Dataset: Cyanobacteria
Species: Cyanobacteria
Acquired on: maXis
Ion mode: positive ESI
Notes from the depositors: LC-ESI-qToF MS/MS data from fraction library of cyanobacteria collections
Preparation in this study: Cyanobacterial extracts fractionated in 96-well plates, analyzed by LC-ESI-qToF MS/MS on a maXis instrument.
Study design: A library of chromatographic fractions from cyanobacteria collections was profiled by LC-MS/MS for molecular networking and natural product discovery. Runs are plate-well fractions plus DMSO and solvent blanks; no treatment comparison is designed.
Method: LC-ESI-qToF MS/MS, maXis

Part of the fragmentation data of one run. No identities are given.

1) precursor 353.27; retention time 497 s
strong (>30%): 353.27
medium (5-30%): 177.13 249.14 313.29 328.09 331.29 332.31
weak (<5%): 143.96 198.01 220.94 234.19 279.20 286.99 288.91 293.28 295.28 349.32 351.25

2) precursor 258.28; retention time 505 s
strong (>30%): 258.28
medium (5-30%): 66.11 90.65 135.06 176.86 178.98 180.99 182.08 217.08 221.64 229.12 230.99 237.62 241.14 256.14 256.26 256.31

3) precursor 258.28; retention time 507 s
strong (>30%): 258.28
medium (5-30%): 140.14 187.51 194.62 212.96 256.26 256.30
weak (<5%): 113.08 113.13 128.96 131.97 187.59 222.94

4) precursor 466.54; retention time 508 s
strong (>30%): 466.53
medium (5-30%): 351.85 353.27 400.29 406.00 466.63
weak (<5%): 135.05 242.28 281.92 328.91 354.26 391.87 443.25 464.47 466.26 466.80

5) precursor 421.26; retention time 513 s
strong (>30%): 421.25
medium (5-30%): 227.13 288.92 309.13 351.20 353.26 361.24 365.24 375.73 419.32
weak (<5%): 117.12 216.92 224.93 267.72 350.29 350.90 419.26 421.32

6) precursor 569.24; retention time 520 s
strong (>30%): 569.23
medium (5-30%): 117.01 158.96 226.95 362.93 367.21 385.00 403.25 430.91 431.92 477.31 490.14 499.90 505.31 515.28 566.88 566.93
weak (<5%): 219.12

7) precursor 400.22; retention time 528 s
strong (>30%): 400.21
medium (5-30%): 125.06 158.97 166.11 203.21 263.13 280.61 298.32 357.16 387.70 397.74 400.30

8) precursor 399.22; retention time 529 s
strong (>30%): 399.21
weak (<5%): 86.40 100.07 156.14 165.97 171.07 212.09 243.14 286.15 286.31 297.31 300.14 325.26 364.23 370.21 382.32 387.47 399.31

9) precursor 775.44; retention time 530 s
strong (>30%): 399.21
medium (5-30%): 158.96 159.00 160.76 175.96 226.95 265.93 362.93 375.06 400.21 401.07 401.21 419.24 419.85 466.53 668.36 673.38 772.97

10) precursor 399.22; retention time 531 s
strong (>30%): 399.21
weak (<5%): 155.83 156.14 164.11 198.99 211.12 216.92 227.13 243.08 286.31 353.90 357.15 385.21 395.67 396.25 399.04 399.30 399.42

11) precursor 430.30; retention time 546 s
strong (>30%): 226.95 430.29
medium (5-30%): 149.06 158.96 168.92 171.13 212.01 225.14 227.95 228.95 312.79 321.25 427.31 427.32 427.33 427.48 428.24 428.34

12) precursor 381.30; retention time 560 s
strong (>30%): 381.30
medium (5-30%): 109.10
weak (<5%): 84.92 93.46 99.05 127.11 145.94 147.94 174.14 226.95 243.95 252.83 290.83 304.57 308.35 331.21 339.30 378.41

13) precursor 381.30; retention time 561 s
strong (>30%): 381.30
medium (5-30%): 109.10 127.11 243.95
weak (<5%): 57.87 94.09 108.95 110.10 126.39 218.17 241.15 246.05 296.74 331.21 332.76 339.18 379.29 381.20

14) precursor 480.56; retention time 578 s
strong (>30%): 480.55
medium (5-30%): 100.98 211.14 232.59 269.12 346.35 410.14 424.87 439.36 478.29 480.31
weak (<5%): 123.08 178.12 270.29 327.18 413.89 414.30 480.92

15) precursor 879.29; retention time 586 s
strong (>30%): 471.10 472.11 473.10
medium (5-30%): 116.06 129.15 172.12 173.12 226.95 253.87 258.15 268.02 270.02 286.03 336.93 442.88 473.93 474.10 475.10

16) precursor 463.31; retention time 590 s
strong (>30%): 463.30
medium (5-30%): 219.09 226.95 242.28 248.20 270.31 376.32 395.76 405.40 421.50 423.32 424.33 427.99 461.28

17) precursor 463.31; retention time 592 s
strong (>30%): 463.30
medium (5-30%): 112.12 158.97 214.25 242.29 283.45 290.96 291.45 426.26

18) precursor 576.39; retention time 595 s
strong (>30%): 576.38
weak (<5%): 144.58 188.10 226.95 286.31 306.92 343.05 371.16 439.75 442.86 442.91 444.85 498.90 507.32 540.35 565.39 574.41 576.11

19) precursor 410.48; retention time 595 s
strong (>30%): 410.47
medium (5-30%): 147.12 156.18 229.11 291.16 319.14 341.20 378.66 408.34 410.32

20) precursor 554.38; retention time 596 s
strong (>30%): 554.37
medium (5-30%): 543.38 551.90 552.39
weak (<5%): 226.95 233.13 309.16 353.29 417.25 458.22 467.56 515.95 544.39 551.63 551.82 552.36 554.17 554.29

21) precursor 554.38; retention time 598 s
strong (>30%): 554.37
medium (5-30%): 543.38 551.89
weak (<5%): 135.05 155.10 158.96 226.95 254.14 283.06 352.72 362.93 417.89 518.35 533.35 551.63 552.62 554.17 554.58

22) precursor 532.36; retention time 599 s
strong (>30%): 532.36
medium (5-30%): 465.22 521.88 530.39 530.53
weak (<5%): 127.15 226.95 227.95 259.92 329.23 396.24 437.18 458.20 476.42 489.80 521.37 530.85 532.22

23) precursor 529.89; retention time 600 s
strong (>30%): 167.06 186.89 188.11 226.95 232.12 245.15 246.87 395.73 397.24 418.22 430.95 494.26 496.80 521.36 521.88 527.41 528.17 529.88

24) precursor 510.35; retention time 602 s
strong (>30%): 508.58 510.35
medium (5-30%): 155.11 226.95 250.92 373.22 376.88 395.02 472.78 495.18 510.42 510.56
weak (<5%): 210.11 318.80 373.71 408.28 507.38 508.67

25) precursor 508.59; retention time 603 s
strong (>30%): 508.58
medium (5-30%): 166.59 172.93 188.09 236.92 240.26 243.12 246.16 256.26 341.34 342.28 373.21 375.87 466.54 485.82 487.83 506.57 508.32

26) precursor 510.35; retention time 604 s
strong (>30%): 508.58 510.34
medium (5-30%): 158.97 210.12 226.97 242.40 256.26 336.26 508.65 510.56
weak (<5%): 276.19 282.31 378.88 385.10 470.38 483.15 491.54 492.53

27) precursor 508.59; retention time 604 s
strong (>30%): 508.58
medium (5-30%): 226.96 232.90 240.27 254.15 268.18 269.23 270.33 306.89 336.36 356.20 381.32 458.56 471.09 475.30 493.54 508.37 508.78

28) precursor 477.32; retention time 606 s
strong (>30%): 477.32
medium (5-30%): 153.05 154.06 203.48 270.84 387.52 439.91 474.09 474.82 475.33 475.44 477.26

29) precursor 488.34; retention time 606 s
strong (>30%): 488.33
medium (5-30%): 232.13 265.16 313.30 318.79 351.70 352.21 379.21 411.45 439.34 458.69 471.43 477.34 485.35 486.23 486.30 486.33 488.48

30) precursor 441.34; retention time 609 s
strong (>30%): 441.33
medium (5-30%): 191.18 226.95 346.79 352.67 378.47 389.71 400.24 438.28 438.51 438.77 439.50
weak (<5%): 158.96 263.90 271.20 302.98 363.32 397.34

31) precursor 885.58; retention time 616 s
strong (>30%): 413.27 494.56 495.30 496.30
medium (5-30%): 301.14 410.47 414.27 495.57 496.57 497.31 885.57
weak (<5%): 158.96 226.95 371.16 415.27 495.42 495.70 885.67

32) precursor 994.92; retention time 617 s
strong (>30%): 522.59 523.60
medium (5-30%): 226.95 524.60
weak (<5%): 80.46 158.96 362.93 430.91 442.86 495.30 508.59 520.57 522.17 741.26 754.74 857.74 874.94 990.78

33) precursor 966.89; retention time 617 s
strong (>30%): 494.56 495.56
medium (5-30%): 226.95 495.30 495.66 496.30 496.56
weak (<5%): 158.96 362.92 384.89 430.92 457.75 491.36 494.65 745.31 802.48 882.72 966.88

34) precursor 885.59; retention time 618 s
strong (>30%): 494.56 495.30 495.57
medium (5-30%): 70.53 148.30 226.95 294.93 302.21 337.66 391.28 410.48 413.27 495.13 496.30 496.57 692.44 839.87 885.57

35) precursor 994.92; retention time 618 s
strong (>30%): 522.60 523.60
medium (5-30%): 226.95 267.09 284.29 330.14 352.82 362.92 404.17 430.93 446.91 451.37 474.39 494.55 496.30 498.93 742.04 994.90

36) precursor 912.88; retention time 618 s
strong (>30%): 522.60 523.60
medium (5-30%): 226.95 249.13 259.17 413.27 414.26 489.26 523.24 524.61 525.25 525.60 909.64
weak (<5%): 438.26 438.50 480.57 514.00 869.68

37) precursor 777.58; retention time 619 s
strong (>30%): 391.28 413.26 777.57
medium (5-30%): 143.37 218.93 226.96 277.13 284.91 320.86 344.45 392.27 407.26 413.47 414.26 608.86 646.82 651.96 661.93

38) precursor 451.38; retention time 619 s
strong (>30%): 451.37
medium (5-30%): 413.27
weak (<5%): 228.13 360.76 381.29 391.27 413.35 414.25 449.21 451.31

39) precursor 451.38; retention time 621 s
strong (>30%): 451.37
medium (5-30%): 188.98 229.26 280.16 331.15 371.18 413.27 419.26 432.32 436.42 451.46

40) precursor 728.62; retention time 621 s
strong (>30%): 391.28
medium (5-30%): 252.87 320.86 392.29 393.29 592.82 611.51 685.44 687.44
weak (<5%): 158.97 177.17 360.33 388.84 391.60 524.82 685.84 728.50 728.59

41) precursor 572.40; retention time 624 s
strong (>30%): 572.39
medium (5-30%): 145.91 147.11 174.13 202.12 248.13 250.13 259.02 266.14 277.00 348.14 400.25 460.26 461.27 512.35 530.56 569.38 570.84

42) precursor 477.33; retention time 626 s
strong (>30%): 171.06 184.89 228.27 240.12 242.29 270.98 306.92 365.18 467.02 474.30 474.80 475.12 475.33 475.36 476.98 477.14 477.32 477.35

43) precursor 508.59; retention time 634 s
strong (>30%): 508.58
medium (5-30%): 282.32
weak (<5%): 197.97 208.14 226.95 256.26 258.30 268.29 270.31 271.32 284.30 285.02 413.27 451.78 505.40 506.56 508.34 508.98

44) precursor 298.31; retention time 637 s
strong (>30%): 298.31
medium (5-30%): 55.46 143.06 184.89 185.11 220.39 233.22 238.25 244.89 253.88 257.26 259.28 277.92

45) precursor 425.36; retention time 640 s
strong (>30%): 425.36
medium (5-30%): 425.49
weak (<5%): 184.85 184.89 191.90 226.95 284.30 286.89 309.18 320.95 354.90 356.33 377.22 385.24 423.21 425.21 425.26 425.62

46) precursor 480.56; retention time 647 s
strong (>30%): 480.55
medium (5-30%): 243.95 441.29
weak (<5%): 204.96 228.27 242.28 246.37 254.29 255.28 353.87 379.32 441.35 442.32 480.26 480.46

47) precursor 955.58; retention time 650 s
strong (>30%): 955.57
medium (5-30%): 158.97 226.95 263.13 378.90 438.51 849.21 850.28 951.55
weak (<5%): 242.93 243.93 306.88 414.77 466.55 523.60 573.86 953.66 955.73

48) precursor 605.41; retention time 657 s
strong (>30%): 605.40
medium (5-30%): 197.08 226.95 233.13 334.26 381.15 390.28 468.78 490.78 493.28 539.03 603.41 605.52
weak (<5%): 180.07 223.09 225.07 491.83 493.88

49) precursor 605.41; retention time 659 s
strong (>30%): 605.40
weak (<5%): 158.96 161.07 197.08 207.06 225.08 226.95 321.13 362.93 433.26 493.28 494.27 545.37 570.84 602.45 603.41 603.51 605.51

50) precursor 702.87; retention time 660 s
strong (>30%): 226.95 362.93 430.91
medium (5-30%): 157.10 158.96 242.92 294.94 363.92 431.92 436.79 498.90 566.89 634.88 636.89 700.63 700.75 702.50 702.99

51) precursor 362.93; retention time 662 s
strong (>30%): 158.96 226.95
medium (5-30%): 60.03 101.42 227.96 286.33 360.24 361.15 363.17 363.25
weak (<5%): 84.23 90.98 158.88 160.97 295.08 342.96 344.02 361.20

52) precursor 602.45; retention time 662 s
strong (>30%): 158.97 161.06 179.07 189.06 207.06 225.07 226.95 321.14 362.92 400.82 430.90 433.25 545.38 600.42 602.44
medium (5-30%): 491.31 493.28 558.55

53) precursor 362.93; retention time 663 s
strong (>30%): 158.96 226.95
medium (5-30%): 90.98 116.72 228.95 361.15 361.23 361.33
weak (<5%): 110.07 159.98 164.92 201.18 256.13 295.09 319.21 360.25 360.37 363.24

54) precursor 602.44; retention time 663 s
strong (>30%): 161.06 207.06 225.08 226.09 226.95 362.93 545.38 546.39 600.42 602.44
medium (5-30%): 189.05 263.13 321.13 378.18 412.27 433.25 491.31 493.27

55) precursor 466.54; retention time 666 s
strong (>30%): 466.53
medium (5-30%): 464.52
weak (<5%): 159.97 226.95 227.96 231.13 242.29 243.29 270.32 294.94 316.65 317.03 373.71 399.99 400.29 466.32 466.38 466.81

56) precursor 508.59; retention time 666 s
strong (>30%): 508.58
weak (<5%): 254.28 256.30 265.04 282.31 310.88 335.04 374.93 374.95 442.88 462.17 464.51 465.18 505.23 505.43 506.53 508.48 508.70

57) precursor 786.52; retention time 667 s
strong (>30%): 158.96 786.52
medium (5-30%): 226.95 282.15 294.94 318.19 346.17 430.91 431.92 514.87 515.89 566.88 582.86 634.86 726.49 727.50 744.35 784.73

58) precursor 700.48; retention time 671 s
strong (>30%): 226.95 430.91 700.47
medium (5-30%): 158.96 246.15 256.13 261.10 274.14 302.14 320.15 321.15 416.21 498.90 528.32 634.88 640.45 641.46 697.61

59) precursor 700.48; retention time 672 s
strong (>30%): 226.95 430.91 700.48
medium (5-30%): 158.96 320.15 362.93 431.92 498.90 528.32 566.89 588.35 640.45 641.46 700.64
weak (<5%): 90.98 256.14 363.94 567.90

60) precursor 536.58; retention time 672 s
strong (>30%): 536.58
medium (5-30%): 129.01 186.19 188.98 226.95 249.80 254.15 284.29 369.41 381.81 419.31 424.92 474.37 520.54 533.37 534.57 534.83 536.45
